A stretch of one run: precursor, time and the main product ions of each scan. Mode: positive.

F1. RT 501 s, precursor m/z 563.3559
m/z 149.0967/84,177.0882/64,201.1510/60,225.1087/60,239.1262/60,249.1440/81,265.1396/82,277.1423/76,277.1794/83,282.2798/88,310.3097/223,347.2200/74,351.2126/69,363.2461/62,411.2324/60,419.2409/90,447.2750/76,517.3429/66,560.3611/181,561.3421/892,561.3675/916,563.3566/999

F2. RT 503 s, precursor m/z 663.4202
m/z 123.0782/60,137.0944/54,151.1121/63,153.0899/84,207.1017/55,227.1259/141,249.1470/90,277.2130/59,291.1568/65,311.2945/59,317.1744/112,321.2396/52,347.2140/65,419.2357/52,505.3121/52,545.3453/124,546.3542/96,547.3568/158,548.3698/73,660.4197/330,661.4208/999,663.4294/994

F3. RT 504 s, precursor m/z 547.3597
m/z 95.0835/17,97.0992/18,121.0990/15,133.1006/19,135.1143/18,147.1160/15,175.1446/17,189.1627/22,201.1606/22,209.1167/20,227.1268/27,333.1995/19,365.2267/17,375.1750/15,401.2330/20,429.2608/19,487.3045/16,503.3375/16,544.3281/28,545.3440/392,545.3987/129,547.3597/999

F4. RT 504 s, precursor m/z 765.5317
m/z 125.0968/20,145.0984/19,163.1122/28,167.1048/16,209.1116/19,211.0970/15,227.1261/26,239.1245/15,265.1442/22,267.1591/15,305.1785/15,323.1814/19,427.2445/17,437.2556/19,577.3629/24,605.3692/15,719.4107/20,761.4906/15,762.3745/15,762.4741/129,763.4621/263,765.5328/999

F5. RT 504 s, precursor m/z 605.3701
m/z 125.0942/60,127.1100/42,137.0974/52,149.0945/55,151.1154/42,153.0867/52,171.1048/43,181.0828/45,261.1413/74,291.1190/42,293.1398/44,295.1511/46,307.1889/63,333.1668/101,491.3307/45,493.3144/43,559.3315/166,560.3282/62,561.3338/50,567.3640/54,602.3718/257,603.3848/999

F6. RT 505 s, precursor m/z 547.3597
m/z 95.0846/13,107.0835/12,125.0941/15,165.0860/15,173.1287/15,193.1239/15,215.1819/14,227.1298/15,249.1082/22,261.1454/12,277.1753/17,313.2722/13,321.2452/18,361.2345/14,401.2306/46,403.2490/13,405.2536/13,431.2816/16,435.2702/19,491.3296/12,545.3442/399,547.3599/999

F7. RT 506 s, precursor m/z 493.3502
m/z 109.0673/38,117.0676/32,121.0991/37,123.0777/38,123.1172/32,125.0930/43,127.1106/53,133.1011/33,147.0780/31,157.1017/34,183.1369/33,193.1190/56,211.0945/60,249.1437/52,335.1833/33,347.2155/41,347.2939/31,377.2294/32,447.3051/43,490.3143/94,491.3333/690,493.3494/999

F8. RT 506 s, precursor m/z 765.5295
m/z 125.0947/75,133.0976/51,151.0751/49,163.1063/59,167.1044/47,227.1256/91,251.1277/49,321.2485/49,393.1952/47,433.2482/46,435.2782/56,447.2721/61,449.2845/57,521.3516/79,537.3422/47,563.3550/47,565.3497/54,719.4268/53,761.4561/85,762.4636/327,763.4698/904,765.5266/999

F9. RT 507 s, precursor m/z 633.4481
m/z 97.0639/12,119.0840/13,183.0980/17,193.1185/12,303.1554/11,307.1838/10,315.1514/13,317.1674/24,333.1655/44,334.1695/11,335.1832/30,347.2112/10,349.1957/15,363.2160/18,389.2740/11,491.3359/12,519.3348/13,520.3152/11,630.3624/22,630.4047/46,631.4142/417,633.4527/999

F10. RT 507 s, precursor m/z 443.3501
m/z 107.0847/84,121.0978/68,135.1138/58,147.1154/66,159.1140/98,161.1320/64,165.0895/54,171.1181/57,173.0960/109,183.1163/106,187.1064/54,189.1647/70,201.1225/91,225.1646/62,257.1561/53,319.2227/113,365.3205/100,389.3171/65,407.3295/95,425.3344/77,441.3363/55,443.3513/999

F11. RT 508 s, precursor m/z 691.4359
m/z 125.0939/73,149.0946/46,171.0998/63,189.1136/43,223.1305/52,227.1253/154,295.1620/50,317.1728/49,319.1703/42,417.2231/56,435.2330/57,503.2987/39,517.3423/39,531.3700/40,533.3547/46,547.3686/53,633.4423/41,687.4352/50,688.3624/59,688.4396/223,689.4496/670,691.4357/999

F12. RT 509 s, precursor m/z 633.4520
m/z 91.0536/11,95.0844/12,125.0975/11,135.1135/15,153.0884/12,196.1054/11,305.1713/12,317.1714/19,319.1874/13,333.1652/56,333.2001/21,334.1675/14,335.1794/20,363.2130/16,417.2261/13,419.2463/15,421.2601/11,517.3286/11,531.3249/12,630.4089/54,631.4161/342,633.4526/999

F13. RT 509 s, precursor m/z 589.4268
m/z 109.1008/15,125.0933/17,147.0812/16,165.0896/14,189.1089/13,249.1469/14,277.2201/13,317.1728/73,318.1734/26,319.1833/17,333.2006/16,411.3615/527,412.3654/134,429.3734/29,447.2750/14,471.2720/16,554.3646/15,586.3708/14,587.3588/89,587.3885/106,587.5538/86,589.4290/999

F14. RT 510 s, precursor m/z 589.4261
m/z 125.0952/37,151.1102/14,163.1468/14,171.0994/21,217.1416/13,227.1242/22,291.1298/15,291.1524/19,317.1708/111,318.1730/20,321.2394/13,411.3617/461,412.3667/105,429.3698/23,443.2650/16,475.2730/18,529.3443/12,554.3716/12,586.3751/21,587.3608/127,587.5513/63,589.4277/999

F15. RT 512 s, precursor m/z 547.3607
m/z 109.0621/15,147.1171/22,171.1022/13,189.1627/18,191.1036/30,193.1215/14,249.1086/33,249.1453/15,261.1820/12,267.1622/14,277.1803/14,307.1797/13,321.2362/27,335.1753/12,361.2380/16,393.2235/12,403.2443/19,431.2791/15,544.3332/36,545.3480/284,545.4022/999,547.3603/827

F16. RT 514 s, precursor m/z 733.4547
m/z 123.0418/25,153.0936/33,167.1071/30,171.1017/27,207.1375/25,211.0971/43,227.1265/33,233.1162/24,241.1507/27,319.2257/31,333.2090/26,417.2300/27,433.2583/28,435.2266/43,437.2134/64,545.3450/106,547.3195/30,547.3565/39,563.3229/27,730.4557/178,731.4427/580,733.4583/999

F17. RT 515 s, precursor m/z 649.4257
m/z 121.0994/50,125.0950/70,149.0966/51,171.1048/45,193.1215/40,245.1374/55,249.1446/39,307.1503/46,335.1830/48,349.1947/46,388.2828/114,421.2518/40,480.3418/36,505.3186/36,529.3467/46,531.3584/86,533.3403/36,631.4149/42,633.4203/39,646.4009/236,647.4135/999,649.4260/838

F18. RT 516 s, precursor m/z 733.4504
m/z 125.0932/25,151.1090/29,171.1012/36,211.0925/28,249.1078/38,263.1577/23,275.1987/26,333.2061/26,351.2091/26,405.2536/25,417.2204/28,419.2406/39,437.2137/84,438.2169/24,439.2572/26,463.2509/24,545.3459/124,546.3467/55,547.3517/39,730.4507/133,731.4628/582,733.4543/999

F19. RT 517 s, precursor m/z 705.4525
m/z 109.0992/41,125.0952/75,149.1328/48,165.1271/45,189.1126/65,209.0763/46,227.1260/84,293.2112/48,319.1534/47,319.2167/49,347.2170/49,407.2037/45,407.2354/44,431.2014/41,435.2371/46,521.3157/59,545.3392/48,547.3580/63,581.3251/93,702.4313/281,703.4450/848,705.4514/999

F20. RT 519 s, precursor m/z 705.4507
m/z 123.1153/54,171.1020/52,181.1212/40,189.1194/46,193.1208/62,227.1271/80,235.1276/42,249.1059/39,349.2716/41,363.2214/40,371.2455/63,381.1864/41,405.2619/39,407.1998/44,545.3391/79,547.3561/80,561.3546/43,701.4343/38,702.4164/174,702.4617/248,703.4383/826,705.4532/999

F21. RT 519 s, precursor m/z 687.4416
m/z 107.0852/58,123.1143/57,125.0582/82,125.0937/93,163.1160/61,171.0975/64,209.1501/56,227.1218/112,245.1334/55,247.1663/55,317.1708/99,333.2049/70,347.2176/88,387.2439/64,415.2140/68,417.2293/68,499.3346/60,529.3515/80,531.3564/81,684.4462/157,685.4318/476,687.4361/999

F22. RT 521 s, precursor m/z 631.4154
m/z 109.0629/30,123.1157/36,149.0927/32,175.1119/33,193.1573/30,273.1456/30,281.1309/32,315.1526/51,317.1743/53,331.1613/36,333.1671/155,334.1670/40,335.1808/34,337.1579/34,363.2149/35,403.2492/33,489.3121/36,517.3525/41,588.3708/32,628.3968/72,629.4009/599,631.4156/999

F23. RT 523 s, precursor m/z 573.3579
m/z 81.0710/57,109.0984/50,121.0983/55,123.0412/56,125.0941/68,157.0827/43,166.0849/69,171.0989/48,177.0897/46,215.1274/43,227.1244/67,233.1149/75,245.2282/44,261.1429/46,263.1571/100,275.1244/53,275.1576/72,291.1920/53,311.2982/70,570.3592/44,571.3558/313,573.3622/999

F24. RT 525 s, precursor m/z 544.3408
m/z 119.0817/71,121.0976/132,123.0403/112,131.0846/65,135.0804/69,153.0888/67,163.0742/79,175.1452/56,189.1278/55,193.1225/66,196.0964/52,207.1346/71,251.1220/56,345.2107/56,361.2415/56,431.2768/92,447.2591/53,461.2935/80,541.3148/98,542.3189/78,542.3494/105,544.3395/999

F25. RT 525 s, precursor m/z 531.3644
m/z 119.0840/73,123.0395/63,125.0615/31,125.0951/31,149.1272/35,155.1038/45,161.0931/35,171.1035/51,226.1183/35,227.1204/34,233.1129/392,234.1177/54,275.1482/42,313.2735/75,319.2231/57,321.2393/428,322.2466/65,323.2532/37,335.2212/31,529.3378/631,529.6641/287,531.3655/999

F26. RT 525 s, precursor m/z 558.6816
m/z 93.0666/76,105.0673/85,109.0987/67,155.1045/69,173.1321/74,175.1158/63,233.1173/64,237.1063/70,249.1491/72,261.1459/801,262.1474/90,263.1602/85,277.1763/66,283.1494/60,313.2722/72,315.1834/75,319.2266/177,503.3468/64,555.3831/166,556.3317/99,556.3796/79,558.6791/999

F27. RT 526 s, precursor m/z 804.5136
m/z 107.0835/22,133.0837/36,157.0854/28,161.0937/23,181.0872/23,195.0998/35,207.0992/30,209.1176/24,337.2011/30,377.2294/25,485.2870/25,487.3256/25,503.2963/40,505.3315/25,561.3444/28,615.4221/24,647.4131/24,687.4526/23,789.4940/27,801.5043/231,802.4999/150,804.5135/999

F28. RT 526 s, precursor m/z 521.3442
m/z 98.9831/55,123.0794/80,133.0979/110,149.0929/52,151.1131/104,163.0700/120,177.0878/77,177.1259/62,209.0824/71,223.1277/53,249.1462/73,253.1404/51,263.1599/104,379.2133/63,501.3202/69,518.3557/162,519.3582/954,521.3447/999

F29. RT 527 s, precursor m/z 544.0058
m/z 97.0997/191,119.0850/136,123.0387/207,133.0962/193,135.0787/173,137.0945/176,149.0938/205,149.1307/138,167.1062/264,191.1796/138,207.0975/178,235.1263/147,345.2071/178,359.2205/155,363.1790/136,401.2188/197,403.2440/160,431.2849/193,541.3499/366,542.3513/162,544.0010/999

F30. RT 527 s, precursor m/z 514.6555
m/z 107.0834/81,111.0798/116,119.0854/117,121.0992/77,133.0994/107,149.1311/82,167.1076/88,179.1115/75,197.0468/81,215.1054/80,245.1528/83,283.2620/75,512.3513/92,512.6599/83,514.6545/999

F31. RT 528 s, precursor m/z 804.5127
m/z 125.0943/73,181.1190/73,191.1035/99,227.1272/127,295.1454/72,333.2078/75,407.2743/62,446.2983/58,485.2934/108,503.2952/131,573.3758/62,663.3965/78,738.4711/125,738.9763/128,739.4803/67,747.4627/67,761.4838/83,768.4624/60,801.4927/585,801.5383/539,802.5111/280,804.5116/999

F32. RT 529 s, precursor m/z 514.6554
m/z 107.0843/243,109.1004/180,121.0605/180,125.0896/250,137.0940/312,161.1351/305,173.0977/253,179.1052/383,195.0988/189,223.0950/184,359.2175/232,401.2677/217,512.3615/180,514.6508/999

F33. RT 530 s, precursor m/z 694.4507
m/z 133.0859/12,166.0905/9,167.1061/5,171.0989/5,227.1269/8,377.2265/8,419.2326/5,503.3364/5,691.4437/57,692.4438/26,694.4476/999

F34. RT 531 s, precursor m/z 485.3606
m/z 85.1013/47,93.0674/45,107.0871/52,109.0978/61,123.0398/42,123.0797/40,149.1291/50,163.1091/58,177.0919/43,189.1056/48,245.1417/47,443.3218/69,483.3254/75,483.3838/102,485.3607/999

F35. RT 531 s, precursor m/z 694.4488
m/z 89.0578/11,125.0944/8,133.0848/13,155.1012/5,171.0981/6,177.1098/5,227.1291/8,535.3567/7,691.4420/50,691.4903/58,692.4929/36,694.4487/999

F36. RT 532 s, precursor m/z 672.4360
m/z 89.0591/7,133.0847/15,144.0755/6,177.1157/6,227.1302/7,401.2318/5,669.4278/23,670.4288/11,672.4344/999

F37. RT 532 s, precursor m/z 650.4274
m/z 89.0585/6,124.0791/5,133.0846/9,144.0736/6,177.1096/6,333.1963/7,377.2237/7,463.3322/5,647.3419/8,647.4160/55,648.4203/37,650.4211/999

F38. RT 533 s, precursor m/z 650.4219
m/z 265.1400/5,421.2477/5,647.4581/51,648.3557/6,648.4163/24,648.4557/25,650.4221/999

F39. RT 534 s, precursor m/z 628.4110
m/z 83.0842/7,89.0590/11,109.0629/6,125.0950/6,133.0859/12,145.0990/6,151.0714/7,165.0886/5,171.0968/5,221.1360/6,263.1601/5,331.1529/8,333.1676/17,425.3406/7,441.3296/7,625.0347/6,625.3962/18,626.4020/12,628.4086/999

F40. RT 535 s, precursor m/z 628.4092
m/z 89.0590/8,133.0843/9,227.1286/5,333.1707/15,625.4017/12,625.4601/5,626.4082/7,628.4084/999

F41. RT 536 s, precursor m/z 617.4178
m/z 89.0594/58,289.9468/74,317.1728/999,318.1747/163,319.1870/63,321.2421/64,333.1835/53,377.2156/65,393.9707/163,415.9779/71,455.9862/116,475.9942/167,477.9893/161,540.0056/505,558.0181/222,584.3839/210,584.8849/129,585.3853/73,613.8966/95,614.3923/134,614.8870/77,615.4193/605

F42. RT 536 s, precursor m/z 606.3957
m/z 133.0859/7,166.0888/5,177.1094/9,263.1631/7,305.1690/6,317.1692/7,535.3298/5,603.4396/75,604.3956/22,604.4418/32,606.3954/999

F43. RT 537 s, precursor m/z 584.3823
m/z 89.0582/11,133.0833/15,177.1133/7,313.2715/5,317.1710/13,517.3452/5,581.3582/15,581.4031/26,582.3676/6,582.4157/10,584.3818/999

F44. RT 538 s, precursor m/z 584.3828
m/z 85.1000/6,89.0606/6,133.0836/15,177.1100/9,181.0835/6,195.1007/6,209.0747/5,313.2797/7,317.1747/11,581.3728/21,581.4348/10,582.3622/11,582.4304/8,584.3817/999

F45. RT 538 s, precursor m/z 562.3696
m/z 89.0576/9,95.0851/6,133.0847/15,209.1133/5,233.0764/6,235.1249/5,261.1438/30,262.1492/6,263.1599/9,277.1815/6,282.2787/38,283.2812/8,299.3080/11,310.3084/35,319.2206/6,349.2707/9,359.2219/6,445.2899/7,531.3161/5,559.4140/67,560.4149/55,562.3691/999

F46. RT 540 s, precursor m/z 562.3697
m/z 89.0587/11,133.0919/6,177.1129/8,185.1340/6,233.0739/8,235.1252/7,261.1453/28,282.2792/37,283.2781/7,299.3088/6,310.3088/59,311.3093/6,321.2338/6,327.3397/13,531.3291/6,559.1329/12,559.3641/21,559.4189/64,560.1296/19,560.3687/19,560.4110/33,562.3682/999

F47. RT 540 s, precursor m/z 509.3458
m/z 81.0677/19,109.0972/20,137.0958/25,145.1024/24,151.1120/16,165.1258/16,179.1043/24,194.1223/20,195.1049/14,197.0767/16,201.1630/30,203.1737/14,207.1013/20,283.2639/15,333.1890/15,421.2506/15,445.3315/24,446.3295/16,463.3400/15,506.3608/43,507.3329/179,509.3448/999

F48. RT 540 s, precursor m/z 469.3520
m/z 83.0842/307,95.0829/358,109.0619/251,111.0784/647,113.0563/169,129.0889/236,139.0741/458,147.1148/236,149.1294/405,151.1113/202,157.0846/432,187.0338/525,197.1133/182,207.0963/211,407.3194/200,451.3279/218,452.3218/171,466.5324/222,467.3500/171,469.3568/999

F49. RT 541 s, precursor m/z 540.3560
m/z 73.0466/8,99.0423/9,139.0731/11,177.1106/10,223.0660/20,224.0584/7,225.0448/18,227.1258/7,256.2619/12,268.0011/7,281.0540/9,285.0089/18,299.0594/18,300.0613/14,311.2910/7,355.0681/27,356.0723/8,357.0669/10,393.2270/9,537.3658/38,538.3718/16,540.3554/999

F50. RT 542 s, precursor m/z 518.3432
m/z 89.0596/11,109.0656/9,133.0823/15,144.0765/9,165.0891/9,171.0972/9,209.0757/19,281.0515/15,401.2318/9,515.3365/28,515.3908/94,515.8421/9,516.3362/23,516.3925/49,518.3427/999

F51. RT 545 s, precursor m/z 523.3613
m/z 85.0997/15,95.0835/11,109.0998/23,123.0407/13,125.0935/17,181.0846/12,209.0773/117,210.0787/16,211.0930/287,212.0973/30,223.0890/12,245.1415/12,267.1184/46,313.2728/192,314.2767/28,335.2555/22,405.2672/11,503.3317/13,503.3760/11,520.3652/34,521.3459/429,523.3601/999

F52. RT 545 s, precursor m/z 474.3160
m/z 107.0843/51,137.0545/54,165.0490/62,349.2739/111,471.3034/91,471.3449/115,474.3169/999

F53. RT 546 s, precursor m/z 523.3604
m/z 81.0699/7,95.0829/9,109.0994/7,123.1155/7,127.1070/6,149.0948/7,163.0733/6,203.1809/6,209.0779/79,211.0926/177,212.0966/34,217.1540/9,245.1405/13,257.2461/8,265.1048/18,267.1194/76,313.2733/116,314.2738/21,335.2577/7,520.3703/13,521.3444/250,523.3603/999

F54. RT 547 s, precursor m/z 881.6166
m/z 109.0618/16,157.0841/16,227.1217/25,345.2048/16,365.1939/19,427.2229/14,498.2979/17,521.3488/23,523.3631/15,549.3694/15,583.3477/15,649.4562/14,800.6036/16,877.5530/23,878.5562/66,879.5486/136,881.6182/999

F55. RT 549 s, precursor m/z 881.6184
m/z 107.0850/40,125.0920/43,135.1144/38,167.0661/36,179.1062/45,195.1036/38,213.1124/36,227.1237/47,277.1725/36,383.1632/59,385.1850/59,481.3240/38,521.3345/38,523.3549/150,524.3671/48,545.3364/45,877.5450/67,878.5805/229,879.5485/299,881.6148/999

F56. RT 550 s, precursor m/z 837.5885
m/z 125.0938/29,133.1007/23,155.1052/33,173.1291/25,277.1794/29,403.2466/26,405.2269/23,409.2597/23,439.2268/35,495.3712/29,523.3633/37,545.3475/25,553.3524/24,647.4471/23,691.4268/23,695.4398/27,719.3854/31,833.5263/23,834.5303/123,835.5320/283,837.5900/999

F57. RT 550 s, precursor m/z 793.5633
m/z 123.0442/22,147.0825/27,155.1045/23,227.1391/20,263.1632/21,319.2236/18,351.2188/24,357.2775/20,373.2000/19,493.2427/26,523.3620/23,603.3819/19,745.4321/23,789.5612/44,790.5580/163,791.5111/239,793.5646/999

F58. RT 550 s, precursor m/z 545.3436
m/z 95.0856/52,99.0794/52,121.1001/45,123.1140/67,125.0964/49,155.1069/42,209.0752/50,211.0916/50,215.0621/119,233.0730/317,233.1180/43,234.0763/58,289.0977/184,301.2141/52,313.2745/122,321.2361/51,335.2504/89,341.3030/72,487.3012/44,543.3211/59,543.3655/231,545.3456/999

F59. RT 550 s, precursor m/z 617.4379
m/z 135.0790/53,211.0928/36,317.1732/999,318.1740/254,319.1949/37,331.9495/76,351.9597/67,393.9752/66,413.9759/80,415.9715/37,427.3571/871,428.3631/276,429.3690/58,455.9901/122,475.9909/109,477.9892/222,540.0076/514,558.0157/161,614.4071/60,614.4630/37,615.4246/464,617.4371/605

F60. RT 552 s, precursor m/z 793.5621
m/z 137.0577/50,163.0740/47,179.1099/54,205.1202/50,227.1241/56,277.1353/43,311.1437/52,351.2183/41,377.2283/43,449.3455/50,461.2820/49,559.3535/42,649.3924/42,675.4676/58,777.4990/45,789.4580/47,789.5622/76,790.5152/234,790.5590/314,791.5257/450,793.5624/999

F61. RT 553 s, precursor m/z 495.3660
m/z 95.0841/70,109.0630/70,123.0404/61,137.0539/80,177.0913/64,191.1051/55,209.1171/73,249.1068/58,447.3072/84,492.3333/69,493.3473/623,495.3674/999

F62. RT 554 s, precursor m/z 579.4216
m/z 123.0793/30,131.0805/32,149.0919/32,151.0727/37,153.0904/28,171.0974/28,183.0960/28,187.1127/31,279.1517/44,477.3110/34,545.3469/31,576.3778/104,577.2894/27,577.4078/678,579.4229/999

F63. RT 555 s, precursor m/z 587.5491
m/z 123.0404/25,137.0562/23,151.1113/23,221.1131/18,237.1089/23,261.1430/38,291.1595/23,291.1906/26,315.1588/31,333.1697/32,335.1829/20,427.3504/56,428.3538/19,573.4017/19,584.3874/21,585.3223/31,585.3959/76,587.5493/999

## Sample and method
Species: Homo sapiens
Mass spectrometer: maXis
Study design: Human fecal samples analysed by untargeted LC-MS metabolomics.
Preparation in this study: C18 reversed-phase UPLC coupled to Bruker Daltonics maXis Impact QTOF mass spectrometer.
Sample: material: feces; method: C18 reversed-phase UPLC, Bruker maXis Impact QTOF
Data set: ONR - Human- QTOF
